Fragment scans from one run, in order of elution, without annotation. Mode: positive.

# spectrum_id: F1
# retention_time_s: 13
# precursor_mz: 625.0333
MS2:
331.953; 3
393.970; 5
413.975; 3
455.988; 4
475.993; 4
477.988; 7
540.005; 18
541.008; 4
558.016; 7
622.029; 100
623.030; 34

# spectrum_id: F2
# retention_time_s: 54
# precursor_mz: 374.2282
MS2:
121.067; 52
147.089; 28
149.067; 21
167.114; 22
201.144; 23
208.067; 25
213.140; 22
221.091; 25
248.108; 36
249.159; 40
251.095; 21
255.135; 25
258.134; 34
284.199; 23
285.181; 30
308.195; 56
320.192; 22
338.209; 37
356.216; 26
357.160; 21
357.194; 41
374.225; 100

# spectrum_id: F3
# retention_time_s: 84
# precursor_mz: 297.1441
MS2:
121.074; 65
125.069; 75
133.074; 43
135.090; 52
137.110; 40
147.090; 50
149.070; 51
149.106; 54
151.093; 35
165.104; 47
175.086; 60
176.091; 40
179.115; 38
193.098; 40
207.148; 40
211.108; 100
211.142; 66
229.123; 49
237.101; 40
279.135; 39
295.168; 43
297.144; 47

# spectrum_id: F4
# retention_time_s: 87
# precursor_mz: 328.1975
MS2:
136.062; 12
137.072; 16
162.114; 13
163.123; 25
177.101; 16
178.109; 46
179.117; 88
180.120; 15
188.116; 13
191.117; 75
192.124; 23
202.095; 16
205.134; 16
213.122; 28
215.120; 24
221.130; 28
233.128; 22
238.165; 22
251.139; 50
269.149; 100
270.154; 13
328.198; 28

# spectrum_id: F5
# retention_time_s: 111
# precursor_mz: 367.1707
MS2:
130.049; 14
151.082; 9
163.088; 14
175.127; 9
179.081; 100
180.088; 12
182.995; 11
193.097; 13
204.077; 11
205.096; 15
221.101; 18
223.112; 15
228.121; 11
238.128; 15
247.104; 9
264.132; 13
291.101; 10
306.145; 9
308.125; 18
333.116; 9
350.146; 9
365.186; 10

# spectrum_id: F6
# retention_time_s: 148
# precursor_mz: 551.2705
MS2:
135.044; 4
163.038; 66
164.043; 8
204.098; 3
209.095; 3
221.088; 4
222.075; 9
234.112; 23
235.113; 6
236.093; 5
239.102; 10
240.108; 3
248.093; 4
251.139; 100
252.143; 25
264.084; 7
266.100; 5
284.111; 7
299.123; 6
301.140; 3
312.209; 3

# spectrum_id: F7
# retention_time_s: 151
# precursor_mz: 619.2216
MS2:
125.991; 6
261.083; 19
287.945; 5
288.935; 4
289.940; 5
321.105; 100
322.108; 21
323.113; 4
329.956; 4
331.952; 10
337.064; 4
351.965; 5
393.967; 11
413.973; 11
415.970; 10
455.989; 10
475.996; 18
477.988; 23
540.006; 59
541.008; 5
558.014; 17
559.025; 4

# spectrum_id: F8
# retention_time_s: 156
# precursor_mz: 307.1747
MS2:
95.057; 13
107.060; 17
108.044; 14
110.087; 13
114.050; 13
133.079; 13
135.089; 16
136.080; 12
161.109; 89
162.058; 12
162.109; 13
163.120; 23
179.083; 11
216.117; 14
217.155; 12
218.083; 11
236.127; 13
244.142; 44
290.151; 100
291.152; 34
292.132; 15
305.176; 18

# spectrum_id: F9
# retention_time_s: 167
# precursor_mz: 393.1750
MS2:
110.041; 5
116.989; 5
122.106; 5
136.074; 100
137.081; 6
149.024; 8
154.087; 52
155.089; 5
162.055; 20
163.059; 12
180.066; 14
183.060; 5
196.061; 5
197.092; 52
269.015; 6
273.118; 5
301.160; 5
302.151; 9
359.156; 6
374.187; 6
376.164; 5
391.194; 6

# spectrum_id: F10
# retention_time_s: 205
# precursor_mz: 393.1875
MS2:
132.079; 24
146.061; 31
148.074; 52
175.089; 25
176.068; 23
191.080; 66
205.093; 24
210.113; 31
217.097; 25
219.074; 26
243.112; 19
245.128; 29
252.130; 25
288.135; 100
289.117; 93
290.123; 23
316.129; 24
331.140; 74
332.144; 19
359.132; 25
391.186; 27
393.190; 87

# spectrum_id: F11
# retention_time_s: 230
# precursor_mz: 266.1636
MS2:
84.081; 4
112.112; 16
123.044; 100
124.047; 8
129.138; 4
137.060; 5
165.054; 8
222.112; 29
223.116; 5

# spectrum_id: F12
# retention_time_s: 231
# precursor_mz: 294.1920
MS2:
95.061; 44
138.089; 48
145.077; 41
146.060; 49
147.092; 92
148.077; 48
159.093; 50
161.106; 45
163.122; 61
165.067; 56
171.092; 41
184.097; 61
185.105; 42
187.121; 100
189.138; 73
199.123; 47
217.136; 43
219.152; 41
233.127; 39
235.105; 83
237.158; 74
277.156; 42

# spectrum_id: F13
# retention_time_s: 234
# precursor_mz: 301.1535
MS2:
120.082; 19
124.074; 16
134.079; 22
135.054; 18
147.092; 20
163.120; 27
181.096; 18
181.134; 37
189.140; 18
193.096; 20
194.100; 28
196.097; 14
211.107; 16
215.117; 34
217.096; 16
223.143; 19
263.179; 15
264.181; 26
281.186; 48
282.188; 58
283.114; 16
299.199; 100

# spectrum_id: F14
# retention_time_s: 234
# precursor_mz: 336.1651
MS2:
121.073; 33
134.085; 41
146.084; 38
147.096; 57
161.108; 44
164.108; 36
173.107; 36
175.084; 39
189.136; 100
191.117; 38
192.061; 36
193.098; 36
201.054; 32
201.099; 42
203.087; 33
205.098; 33
219.107; 44
233.134; 32
247.110; 42
273.125; 33
334.181; 34
336.161; 44

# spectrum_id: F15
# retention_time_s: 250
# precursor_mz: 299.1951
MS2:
91.053; 20
110.067; 23
133.075; 20
136.080; 20
149.069; 21
149.106; 21
162.057; 24
173.112; 23
175.119; 21
186.105; 36
193.096; 29
194.095; 22
198.103; 34
199.110; 37
200.117; 20
212.117; 73
214.132; 58
238.131; 31
242.128; 100
255.112; 20
281.187; 23
299.192; 56

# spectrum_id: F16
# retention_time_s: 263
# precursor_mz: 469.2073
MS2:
111.043; 21
134.067; 17
147.044; 27
162.101; 17
163.038; 100
172.106; 24
200.117; 20
207.117; 17
220.098; 22
236.123; 19
242.129; 21
243.061; 22
244.091; 17
247.154; 84
259.150; 22
262.084; 17
271.152; 34
289.167; 21
349.178; 19
371.171; 18
409.188; 30
467.207; 17

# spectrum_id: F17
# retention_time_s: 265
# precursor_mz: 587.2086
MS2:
87.057; 6
147.044; 100
148.046; 14
165.057; 6
167.080; 7
173.059; 6
177.062; 6
187.077; 11
194.045; 17
197.089; 8
211.070; 76
212.072; 18
213.090; 9
241.081; 6
259.092; 25
260.079; 11
277.104; 8
278.091; 9
293.102; 47
294.103; 11
317.071; 8
585.281; 7

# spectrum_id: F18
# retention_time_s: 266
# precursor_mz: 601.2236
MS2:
111.043; 11
130.049; 12
147.044; 100
148.045; 19
163.038; 22
167.031; 9
175.122; 9
177.061; 17
179.080; 10
225.087; 10
237.130; 11
238.072; 10
273.113; 10
275.098; 10
289.149; 9
292.100; 10
293.101; 60
294.107; 10
317.067; 25
350.174; 10
400.140; 9
583.245; 10

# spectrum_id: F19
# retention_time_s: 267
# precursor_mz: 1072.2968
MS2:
147.043; 100
148.050; 7
167.033; 94
169.049; 11
185.044; 8
209.040; 12
213.091; 8
232.059; 7
257.080; 7
258.042; 18
261.080; 7
275.092; 15
293.102; 81
294.106; 18
299.077; 7
317.061; 9
329.087; 15
335.075; 24
336.079; 9
420.088; 12
459.129; 33
460.133; 9

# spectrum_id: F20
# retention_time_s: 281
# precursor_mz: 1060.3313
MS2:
147.044; 36
148.047; 10
293.102; 48
294.104; 11
317.065; 42
318.071; 11
424.139; 8
426.118; 39
427.121; 9
444.129; 100
445.129; 24
479.115; 20
588.169; 21
589.171; 10
604.198; 17
606.185; 14
768.239; 8
771.218; 14
933.263; 19
934.268; 13
1058.349; 27
1060.336; 19

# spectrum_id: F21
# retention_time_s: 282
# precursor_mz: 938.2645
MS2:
147.043; 38
148.049; 8
153.016; 5
167.027; 5
195.029; 17
293.102; 39
294.106; 6
303.049; 10
304.057; 6
317.065; 100
318.068; 78
319.070; 20
321.059; 31
322.064; 8
479.118; 21
480.120; 9
771.208; 9
772.220; 18
773.215; 16
774.218; 7
934.278; 11
935.281; 7

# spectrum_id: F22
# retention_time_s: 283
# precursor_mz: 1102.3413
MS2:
147.043; 92
148.047; 14
293.101; 100
294.105; 22
299.098; 14
317.067; 64
317.114; 29
319.131; 37
467.143; 16
468.128; 21
469.151; 30
479.118; 21
485.155; 20
491.131; 19
630.179; 52
648.196; 22
771.202; 16
772.227; 15
811.250; 15
811.285; 21
933.269; 19
1102.344; 35

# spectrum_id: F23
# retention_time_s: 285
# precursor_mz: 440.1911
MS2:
111.043; 13
113.093; 11
130.082; 14
132.079; 11
147.044; 100
148.050; 13
148.076; 12
163.040; 12
165.147; 12
196.092; 17
199.114; 11
214.100; 12
224.161; 12
240.159; 12
243.113; 11
276.100; 11
293.102; 37
309.102; 12
319.131; 12
322.154; 12
327.163; 12
438.203; 13

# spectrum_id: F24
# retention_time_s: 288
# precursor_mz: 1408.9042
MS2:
317.065; 100
318.069; 19
479.118; 34
480.122; 7
481.126; 3
771.211; 32
772.217; 15
773.220; 4
933.265; 52
934.268; 30
935.269; 12

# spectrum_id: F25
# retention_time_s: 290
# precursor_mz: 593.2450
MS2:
85.030; 10
91.055; 10
147.043; 100
148.045; 14
177.055; 29
204.060; 11
242.104; 13
253.069; 11
256.129; 15
259.136; 11
269.149; 33
273.154; 17
293.102; 18
301.149; 59
317.067; 26
341.146; 10
415.206; 11
441.243; 12
478.200; 11
565.239; 16
591.255; 70
593.243; 88

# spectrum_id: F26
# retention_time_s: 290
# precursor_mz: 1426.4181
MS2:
293.099; 4
317.066; 100
318.069; 22
319.069; 5
335.074; 4
479.116; 34
480.123; 9
481.119; 4
771.209; 25
772.212; 13
773.213; 4
801.222; 5
933.262; 64
934.267; 27
935.264; 13
936.267; 3
963.273; 5
964.283; 4
973.256; 4
974.269; 3

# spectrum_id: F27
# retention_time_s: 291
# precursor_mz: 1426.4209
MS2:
147.041; 8
209.046; 10
293.104; 32
317.065; 100
318.068; 23
319.070; 7
335.076; 32
336.080; 9
479.118; 52
480.118; 10
481.116; 5
771.211; 40
772.214; 19
773.214; 6
801.226; 10
802.227; 5
933.264; 57
934.266; 36
935.267; 17
963.274; 10
964.273; 7
973.248; 13

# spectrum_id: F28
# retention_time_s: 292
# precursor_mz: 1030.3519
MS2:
147.041; 79
163.083; 15
209.042; 19
245.090; 84
246.095; 22
255.074; 15
293.099; 100
294.107; 14
317.064; 51
318.057; 16
335.075; 23
395.125; 32
396.147; 26
413.132; 18
414.151; 72
415.152; 15
558.203; 15
576.214; 20
579.204; 14
739.235; 21
771.205; 14
1030.350; 15

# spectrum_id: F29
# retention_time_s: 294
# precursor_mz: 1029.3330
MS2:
147.045; 41
148.046; 5
169.047; 5
213.089; 5
245.092; 100
246.096; 12
247.102; 8
293.101; 35
294.105; 5
317.068; 18
395.123; 27
396.121; 6
413.134; 25
414.140; 9
437.134; 4
479.113; 5
557.173; 8
558.177; 4
575.187; 17
576.188; 4
576.195; 5
933.262; 5

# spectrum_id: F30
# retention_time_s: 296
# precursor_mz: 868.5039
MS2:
96.047; 5
147.042; 15
147.074; 3
169.046; 4
205.056; 3
221.129; 4
248.083; 3
275.085; 3
293.101; 4
317.067; 11
329.071; 3
336.071; 3
465.684; 3
474.212; 3
487.241; 3
492.655; 3
574.223; 3
687.167; 3
865.522; 3
866.425; 3
866.479; 5
868.505; 100

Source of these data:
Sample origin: Solanum tuberosum
Instrument: maXis Impact
Sample: treatment: Chips; strain: Purple Majesty; flesh color: Purple; material: potato tuber; method: C18 reversed-phase, positive polarity, maXis Impact
Project: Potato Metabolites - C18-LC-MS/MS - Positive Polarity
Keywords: Potato metabolites
Repository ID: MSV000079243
